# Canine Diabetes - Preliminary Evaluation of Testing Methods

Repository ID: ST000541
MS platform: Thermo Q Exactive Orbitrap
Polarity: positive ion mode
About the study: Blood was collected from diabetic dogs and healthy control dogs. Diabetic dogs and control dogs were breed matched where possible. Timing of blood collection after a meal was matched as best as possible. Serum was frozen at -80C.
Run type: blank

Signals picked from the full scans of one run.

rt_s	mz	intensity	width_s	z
855	111.522	4.8e6	9	-
855	89.507	1.2e6	4	-
855	81.520	9.7e5	4	-
857	218.153	9.8e5	2	1
857	233.189	9.7e5	2	1
857	219.174	5.8e5	2	1
858	89.507	1.1e6	2	-
858	89.008	6.5e5	2	-
858	81.520	8.7e5	4	-
860	111.522	4.4e6	2	-
860	89.008	6.5e5	2	-
860	89.507	1.2e6	3	-
862	81.520	7.8e5	2	-
863	89.507	1.1e6	5	-
864	89.008	5.7e5	3	-
866	89.008	5.4e5	1	-
866	111.522	4.4e6	3	-
866	81.520	7.0e5	2	-
866	89.008	5.5e5	1	-
869	111.522	4.8e6	2	-
869	81.520	6.6e5	1	-
869	89.507	1.1e6	3	-
869	89.008	5.9e5	2	-
870	111.522	4.6e6	14	-
870	89.008	6.6e5	1	-
871	81.520	6.4e5	3	-
871	277.179	7.6e5	2	1
871	89.008	5.6e5	1	-
872	89.507	9.3e5	2	-
872	81.520	6.5e5	2	-
873	783.571	1.5e6	133	-
873	89.507	9.7e5	1	-
873	90.526	6.9e5	8	-
875	89.507	8.9e5	2	-
875	163.075	5.6e5	7	1
875	89.008	5.3e5	2	-
875	81.520	5.4e5	1	-
876	111.038	5.2e5	4	-
878	89.507	8.9e5	5	-
878	782.568	3.1e6	133	-
878	81.520	5.1e5	2	-
879	89.008	5.5e5	3	-
880	90.526	5.2e5	20	-
881	89.507	8.7e5	9	-
883	149.023	1.7e6	2	1
883	205.085	9.9e5	2	1
883	229.582	5.2e5	2	2
883	279.158	4.1e6	2	1
883	89.008	5.5e5	3	-
884	111.522	4.5e6	2	-
885	330.336	2.7e6	4	1
886	438.378	7.8e5	6	1
887	111.522	4.3e6	2	-
888	336.310	5.6e5	2	1
889	463.130	5.4e5	3	1
889	445.119	5.1e5	3	1
890	111.522	4.5e6	4	-
890	89.507	7.7e5	2	-
890	399.307	5.1e5	5	1
891	394.352	1.1e6	7	-
892	85.076	7.3e5	1	-
893	89.507	7.6e5	6	-
895	350.325	8.4e5	7	-
896	111.039	7.3e5	9	-
897	242.284	2.5e8	5	1
897	809.587	2.6e6	118	-
897	120.025	9.4e5	9	-
897	83.060	2.8e7	10	1
898	85.076	7.3e5	1	-
900	808.583	5.1e6	125	-
901	111.522	4.8e6	32	-
901	89.507	7.1e5	3	-
901	85.076	9.1e5	1	-
903	89.507	7.0e5	1	-
904	89.507	7.0e5	1	-
908	89.507	5.7e5	2	-
908	89.507	6.4e5	2	-
910	89.507	5.5e5	1	-
910	89.507	6.2e5	3	-
914	89.507	6.4e5	2	-
914	407.278	5.1e5	2	1
915	85.076	6.8e5	1	-
916	85.076	6.9e5	1	-
916	89.507	5.7e5	1	-
918	85.076	1.1e6	1	-
919	89.507	5.8e5	1	-
921	835.602	6.7e5	100	-
921	89.507	6.0e5	2	-
922	834.598	1.2e6	109	-
923	89.507	5.9e5	2	-
926	111.522	4.6e6	4	-
927	89.507	5.7e5	2	-
928	85.076	6.9e5	1	-
929	111.522	4.5e6	3	-
931	85.076	7.8e5	1	-
931	89.507	5.6e5	1	-
933	85.076	6.7e5	1	-
934	111.522	4.6e6	7	-
934	85.076	7.9e5	1	-
936	85.076	5.3e5	1	-
